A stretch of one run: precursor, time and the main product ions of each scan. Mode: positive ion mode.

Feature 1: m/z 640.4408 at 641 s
> 25 % | 640.444
≤ 25 % | 363.214; 240.928; 284.811; 598.888; 506.964; 564.299; 226.949; 375.256; 281.075; 321.881; 116.111; 467.533; 136.115; 158.975; 173.157; 311.303; 437.178; 508.758; 538.397; 638.432; 193.980; 221.930; 270.273; 288.910; 637.978; 228.955; 303.137; 417.786; 582.605; 636.873; 637.450; 638.703; 268.956; 372.854; 555.390

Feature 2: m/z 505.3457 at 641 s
> 25 % | 505.341; 320.867
≤ 25 % | 503.312; 242.295; 111.040; 252.257; 294.075; 270.305; 284.290; 226.951; 363.218; 502.470; 490.536; 162.018; 312.326; 439.145; 184.893; 257.989; 256.294; 284.331; 333.328; 378.672; 441.153; 257.302; 499.361; 138.060; 140.152; 253.881; 328.145; 336.110; 350.845; 487.281; 256.258; 305.181; 373.027; 488.286

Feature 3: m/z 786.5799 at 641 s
> 25 % | 279.084; 617.401; 786.586; 677.424; 730.529; 207.101; 729.526; 226.951; 506.287; 217.085; 784.564; 297.094; 251.093; 565.304
≤ 25 % | 228.110; 353.169; 243.944; 269.096; 731.695; 233.083; 219.065; 734.508; 618.399; 674.464; 90.958; 320.866; 207.128; 277.145; 562.337; 720.482; 242.925; 438.757; 582.846; 306.180; 378.138; 784.765

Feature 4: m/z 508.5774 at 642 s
> 25 % | 508.580
≤ 25 % | 505.349; 506.547; 441.283; 226.946; 506.351; 284.303; 487.273; 490.002; 327.817; 413.266; 393.224; 240.005; 302.776; 466.535; 371.162; 442.866; 500.428; 269.788; 336.818; 414.310; 128.104; 441.797; 492.539; 90.977; 435.486; 447.803; 453.787; 267.801; 488.277; 438.806; 200.946; 337.169; 366.159; 487.885; 502.077

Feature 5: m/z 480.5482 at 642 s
> 25 % | 480.549
≤ 25 % | 410.757; 478.325; 184.884; 221.094; 226.956; 242.293; 252.118; 403.340; 240.277; 458.833; 176.936; 396.106; 400.296; 441.307; 464.495; 475.984; 256.252; 345.871; 373.207

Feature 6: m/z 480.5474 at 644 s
> 25 % | 480.551
≤ 25 % | 343.263; 421.209; 439.199; 372.155; 348.894; 242.283; 345.161; 362.698; 431.028; 442.294; 459.320; 478.778; 157.170; 373.200; 228.266; 413.262; 457.232; 478.280; 160.880; 227.254; 270.328; 414.205; 162.944; 254.281; 256.258; 441.290; 256.300

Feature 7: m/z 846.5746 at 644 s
> 25 % | 846.582; 618.364; 843.622
≤ 25 % | 619.371; 705.474; 226.955; 224.166; 282.183; 158.963; 707.466; 844.553; 844.620; 465.274; 592.375; 439.511; 142.121; 239.044; 362.262; 324.152; 210.150; 355.266; 233.139; 225.165; 362.942; 512.823; 250.147; 155.064; 466.287; 785.612; 211.147; 468.286; 285.197; 575.368; 430.908; 462.323; 564.214

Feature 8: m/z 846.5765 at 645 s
> 25 % | 846.578; 618.372
≤ 25 % | 226.951; 843.609; 377.236; 592.375; 224.163; 844.620; 705.454; 843.569; 465.280; 844.574; 362.919; 449.110; 619.375; 388.855; 264.168; 415.222; 606.774; 540.870; 430.925; 436.228; 497.325; 224.123; 765.371; 377.196; 578.857; 713.505; 778.721; 322.273; 374.836; 761.612; 294.952; 778.448; 320.870; 365.181

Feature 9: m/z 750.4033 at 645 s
> 25 % | 709.379; 710.380; 711.383
≤ 25 % | 712.378; 226.950; 747.862; 713.377; 417.358; 693.360; 370.360; 379.916; 461.891; 151.134; 384.293; 388.840; 748.501; 748.713; 209.133; 228.958; 456.857; 605.400; 338.339; 649.805; 655.332; 607.441; 694.363; 746.852; 271.160; 263.112; 270.145; 748.868; 750.393; 285.153; 563.212; 568.680; 158.974

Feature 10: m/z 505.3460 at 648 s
> 25 % | 505.348; 184.886
≤ 25 % | 226.946; 252.870; 270.315; 315.984; 371.159; 283.120; 456.835; 279.881; 284.327; 284.296; 503.496; 135.051; 322.856; 257.298; 371.886; 305.021; 442.877; 320.869; 487.261; 209.162; 502.701; 503.661; 196.170; 281.094; 304.264; 383.100; 502.491; 184.915; 216.915; 218.919; 288.321; 276.224; 394.211; 256.300

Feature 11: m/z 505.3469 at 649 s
> 25 % | 505.349; 502.341; 503.407; 321.877
≤ 25 % | 284.331; 354.928; 185.880; 405.699; 468.829; 271.327; 184.891; 457.539; 320.867; 440.998; 158.961; 123.117; 242.280; 284.277; 406.790; 302.853; 400.297; 435.341; 284.304; 390.840; 209.070; 257.263; 256.262; 388.847; 439.141; 118.090; 218.922; 456.832; 501.373; 252.883; 503.448; 503.339

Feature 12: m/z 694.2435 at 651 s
> 25 % | 691.443; 691.508; 692.451; 692.507; 205.086; 251.093; 694.252
≤ 25 % | 302.160; 690.483; 579.390; 252.097; 489.892; 226.960; 233.079; 158.963; 576.262; 631.412; 267.086; 311.286; 691.980; 632.422; 223.099; 269.103; 399.290; 187.073; 557.066; 285.137; 566.216; 159.962; 654.421; 227.957; 272.161; 581.242; 658.899; 675.219; 103.037

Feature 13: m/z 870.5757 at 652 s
> 25 % | 618.374; 870.581; 619.375
≤ 25 % | 226.950; 430.908; 566.887; 731.500; 812.524; 867.564; 246.115; 224.165; 323.110; 867.645; 600.357; 620.375; 264.122; 620.391; 491.296; 506.301; 814.564; 390.189; 593.276; 634.875; 158.958; 378.193; 264.160; 567.899; 868.641; 362.923; 498.902; 617.363; 285.130; 519.374; 282.173; 798.254; 702.862

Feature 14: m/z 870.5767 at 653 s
> 25 % | 618.375; 870.575; 619.374; 226.952
≤ 25 % | 867.637; 620.382; 566.886; 813.524; 868.649; 362.928; 867.574; 616.367; 533.256; 287.091; 245.078; 430.914; 813.558; 646.403; 498.906; 283.171; 158.961; 503.310; 344.194; 395.260; 812.524; 752.508; 634.883; 833.312; 377.197; 491.299; 487.269; 702.872; 360.133; 477.728; 505.285; 593.829

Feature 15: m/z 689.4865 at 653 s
> 25 % | 689.491; 251.092
≤ 25 % | 465.244; 578.371; 519.302; 577.368; 262.145; 579.381; 226.950; 687.471; 628.459; 686.463; 233.080; 295.223; 353.124; 308.144; 205.084; 488.774; 549.389; 421.255; 632.425; 687.553; 522.595; 559.050; 576.357; 223.100; 516.320; 686.145; 187.074; 235.211; 290.137; 162.944; 301.908; 464.213; 632.500; 268.960

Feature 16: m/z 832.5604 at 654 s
> 25 % | 604.357; 832.569; 226.949
≤ 25 % | 363.186; 264.115; 220.127; 158.966; 268.152; 362.930; 141.054; 605.365; 224.166; 430.911; 445.403; 310.170; 653.124; 528.849; 363.218; 200.865; 303.827; 829.654; 632.391; 322.256; 385.160; 485.095; 250.147; 606.357; 206.113; 217.089; 519.385; 699.167; 210.145; 354.797; 393.119; 747.512; 457.144

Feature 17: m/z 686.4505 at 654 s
> 25 % | 577.374; 683.497; 686.461; 465.244; 684.595; 226.950; 519.368; 628.458; 684.498; 251.090; 308.147; 283.268; 684.560; 511.377; 629.451; 391.286
≤ 25 % | 306.135; 218.122; 466.251; 576.337; 258.206; 579.376; 626.447; 516.314; 205.092; 211.064; 346.787; 465.308; 249.103; 432.258; 207.092; 651.030; 158.965; 233.087; 369.936; 511.329

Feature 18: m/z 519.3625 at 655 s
> 25 % | 519.366
≤ 25 % | 407.237; 270.315; 408.243; 295.110; 517.455; 517.391; 226.947; 517.538; 351.183; 454.975; 205.763; 83.987; 353.093; 402.406; 271.322; 362.179; 436.392; 231.099; 513.784; 125.886; 286.860; 517.232; 432.841; 470.754; 337.871; 370.188; 190.118; 206.832; 500.447; 517.304

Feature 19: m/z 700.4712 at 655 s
> 25 % | 700.474; 226.952; 430.915
≤ 25 % | 566.883; 640.453; 320.150; 158.964; 362.932; 498.896; 274.139; 529.330; 275.143; 528.333; 589.336; 588.347; 641.460; 698.506; 232.138; 698.549; 362.964; 302.133; 228.147; 467.069; 178.124; 214.137; 323.182; 417.294; 499.910; 522.583; 156.991; 431.920; 518.813; 191.039; 233.124; 256.128; 262.116

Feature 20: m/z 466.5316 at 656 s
> 25 % | 466.535
≤ 25 % | 242.288; 216.924; 214.256; 270.318; 99.036; 352.797; 463.314; 464.510; 221.942; 226.951; 243.285; 401.492; 463.389; 272.292; 362.937; 352.921; 464.242; 464.307

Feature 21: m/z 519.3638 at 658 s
> 25 % | 519.366
≤ 25 % | 407.241; 270.314; 517.380

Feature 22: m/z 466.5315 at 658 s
> 25 % | 466.534
≤ 25 % | 226.951; 464.518; 314.849; 158.967; 464.280; 242.283; 329.119; 352.797; 463.295

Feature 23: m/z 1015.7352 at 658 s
> 25 % | 519.365; 520.369
≤ 25 % | 522.597; 226.950; 521.368; 523.599; 1012.696; 1013.708; 321.130; 1015.738; 430.322; 494.566; 431.921; 728.097; 294.955; 880.830; 901.583; 439.523; 799.810; 380.168; 976.910; 256.947; 293.112; 430.896; 473.832; 853.275; 920.651; 967.669; 446.885; 498.886; 954.257; 106.899; 216.932; 362.920; 407.291; 493.360

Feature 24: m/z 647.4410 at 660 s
> 25 % | 647.447
≤ 25 % | 535.324; 536.334; 311.072; 362.924; 645.431; 619.488; 159.092; 423.194; 242.928; 294.228; 174.937; 423.148; 415.465; 518.321; 424.195; 430.906; 167.067; 407.203; 602.472; 501.827; 521.600; 363.278; 511.440; 628.991; 453.359; 226.953; 274.111; 644.398; 459.243; 461.801; 399.842; 488.593; 526.835; 252.870; 277.134

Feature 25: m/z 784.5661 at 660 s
> 25 % | 279.085; 297.100; 346.162; 784.568; 677.415; 617.403; 674.459; 233.081; 158.967; 226.949; 566.883; 729.527
≤ 25 % | 251.090; 362.930; 261.074; 272.160; 218.086; 565.304; 730.515; 347.164; 353.161; 207.102; 676.422; 782.541; 280.093; 560.320; 465.286; 254.144; 447.904; 726.485; 189.094; 427.272; 482.240; 391.281; 554.341; 727.537

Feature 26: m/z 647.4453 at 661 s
> 25 % | 647.448
≤ 25 % | 535.322; 423.196; 536.328; 226.951; 645.411; 424.193; 311.071; 537.345; 645.521; 538.327; 377.457; 510.460; 177.129; 193.130; 275.900; 645.489; 295.791; 362.929; 301.224; 378.928; 458.339; 517.326; 162.936; 190.121; 388.842; 436.085; 444.860; 516.382; 158.962; 183.045; 534.344; 480.542; 507.766; 566.898; 560.462

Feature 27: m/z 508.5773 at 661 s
> 25 % | 508.580
≤ 25 % | 506.562; 270.315; 397.240; 505.830; 226.947; 284.327; 506.528; 334.805; 359.812; 471.890; 449.423; 505.249; 278.784; 306.892; 428.364; 364.155; 256.262; 339.223; 471.808; 404.925; 406.324; 485.072; 487.819; 506.317; 470.391; 471.224; 282.331; 505.110; 505.316; 257.311; 369.893; 422.911; 284.301; 371.168; 506.458

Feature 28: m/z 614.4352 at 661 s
> 25 % | 614.438; 502.311
≤ 25 % | 390.191; 503.310; 611.912; 611.420; 372.176; 446.255; 400.261; 204.133; 225.888; 577.333; 308.997; 360.072; 218.113; 242.934; 612.923; 502.198; 468.799; 503.135; 261.186; 391.196; 594.192; 362.918; 416.769; 223.097; 558.375; 368.773; 371.234; 415.271; 559.403; 611.662; 252.871; 327.212; 226.948; 504.318

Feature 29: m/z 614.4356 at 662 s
> 25 % | 614.439
≤ 25 % | 502.312; 390.185; 503.315; 446.250; 611.422; 242.922; 611.917; 428.237; 391.185; 336.236; 424.771; 404.725; 263.122; 610.344; 339.040; 158.967; 175.956; 226.950; 391.364; 118.116; 312.006; 329.033; 548.475; 372.178; 237.245; 294.177; 350.194; 554.565; 318.871; 447.139; 596.222; 610.605; 99.010; 174.935; 453.669

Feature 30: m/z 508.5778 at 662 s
> 25 % | 508.581
≤ 25 % | 256.287; 439.133; 293.754; 444.458; 436.097; 506.664; 323.128; 506.546; 503.077; 264.927; 501.097; 252.864; 305.171; 398.235; 203.079; 409.218; 306.888; 419.240; 270.316; 372.179; 158.957; 441.308; 256.265; 453.800; 174.974; 226.951; 352.892; 463.193; 184.883; 465.007; 371.163; 415.774

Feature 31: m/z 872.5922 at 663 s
> 25 % | 618.373; 872.597; 619.376
≤ 25 % | 620.375; 246.109; 378.189; 395.253; 282.166; 505.294; 377.203

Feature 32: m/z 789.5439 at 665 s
> 25 % | 789.545; 279.085
≤ 25 % | 729.526; 617.396; 730.528; 261.076; 233.083; 251.091; 297.096; 786.576; 226.952; 787.576; 787.542; 280.090; 677.421; 346.160; 678.424; 505.271; 727.530; 215.070; 235.096; 189.089; 205.085; 173.060; 785.582; 674.455; 298.093; 668.471; 362.927; 353.175; 565.296; 335.208; 619.417; 731.563; 786.517; 335.144

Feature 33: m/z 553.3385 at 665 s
> 25 % | 497.279; 498.281
≤ 25 % | 441.215; 499.290; 550.631; 551.616; 385.148; 510.478; 352.905; 184.880; 404.729; 226.951; 362.766; 352.809; 436.791; 345.753; 142.121; 362.949; 497.062; 551.671; 235.056; 483.237; 550.567; 262.171; 356.189; 378.382; 515.280; 265.967; 324.220; 331.666; 493.219; 550.727; 158.963; 263.122; 551.437; 335.275

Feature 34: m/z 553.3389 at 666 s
> 25 % | 497.279; 498.284
≤ 25 % | 441.214; 442.222; 551.630; 550.626; 515.282; 551.435; 553.342; 465.989; 498.347; 432.931; 443.233; 551.322; 499.288; 309.116; 443.300; 354.336; 276.062; 490.884; 415.060; 420.887; 205.160; 282.314; 497.217; 550.558; 158.962; 358.759; 422.137; 495.543; 258.276; 385.151; 410.919; 484.568; 216.927; 498.462

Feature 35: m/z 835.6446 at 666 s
> 25 % | 224.164; 563.441; 226.952; 322.276; 564.441; 362.925; 436.344
≤ 25 % | 430.918; 566.878; 634.882; 702.862; 158.967; 225.172; 355.260; 214.177; 323.279; 498.902; 142.122; 755.454; 565.429; 566.438; 769.380; 243.173; 609.331; 193.094; 635.939; 701.501; 831.582; 564.904; 288.294; 595.560; 169.108; 211.153; 352.899; 437.346; 555.830

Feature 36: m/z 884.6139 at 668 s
> 25 % | 884.621
≤ 25 % | 824.602; 226.952; 374.157; 825.597; 881.586; 438.513; 772.479; 328.155; 712.475; 563.461; 632.380; 375.165; 362.929; 633.408; 430.918; 488.229; 346.167; 439.504; 294.937; 242.922; 773.496; 225.174; 601.369; 302.181; 158.965; 256.176; 607.461; 714.982; 805.044; 145.067; 400.249; 501.322; 645.485; 264.160; 618.387

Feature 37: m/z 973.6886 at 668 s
> 25 % | 973.692; 970.663; 226.952; 971.675; 971.722; 430.918
≤ 25 % | 858.544; 362.928; 351.114; 634.882; 202.093; 861.548; 910.646; 770.857; 649.502; 287.078; 568.880; 116.927; 205.072; 391.187; 520.791; 671.258; 759.470; 439.521; 911.676; 600.447; 916.668; 259.131; 605.334; 702.860; 327.162; 333.139; 363.935; 969.645; 243.937; 298.092

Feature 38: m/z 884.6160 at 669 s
> 25 % | 884.623
≤ 25 % | 226.950; 824.597; 712.471; 374.155; 632.391; 772.494; 498.914; 825.616; 158.963; 438.511; 430.910; 346.167; 284.163; 302.169; 566.884; 328.149; 633.386; 211.249; 363.191; 882.612; 346.205; 523.591; 882.682; 125.077; 305.105; 400.815; 350.227; 375.165; 454.407; 556.540; 713.479; 817.100; 296.942; 502.317; 274.108

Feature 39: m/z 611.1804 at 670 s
> 25 % | 611.187; 267.001; 226.949; 239.093; 401.995; 404.918; 502.320; 356.068; 503.318; 281.053; 404.970; 340.867; 400.980; 221.096; 419.003; 576.425; 520.606; 504.140; 511.806; 593.479; 286.314; 218.916; 284.334; 550.513; 607.535; 282.310; 406.947; 544.919; 609.672; 547.035; 558.645; 578.860; 609.523; 472.916; 539.340; 540.880

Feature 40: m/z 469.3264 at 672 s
> 25 % | 469.326; 466.530; 467.541
≤ 25 % | 242.285; 466.496; 466.825; 334.962; 242.247; 467.796; 215.143; 333.983; 216.933; 467.293; 184.894; 400.787; 265.965; 283.037; 374.066; 411.234; 158.965; 200.951; 235.275; 230.990; 459.735; 467.351

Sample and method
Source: Cyanobacteria
Acquired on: maXis
Preparation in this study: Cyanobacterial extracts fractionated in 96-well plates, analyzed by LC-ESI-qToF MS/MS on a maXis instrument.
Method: LC-ESI-qToF MS/MS, maXis
Project: Cyanobacteria
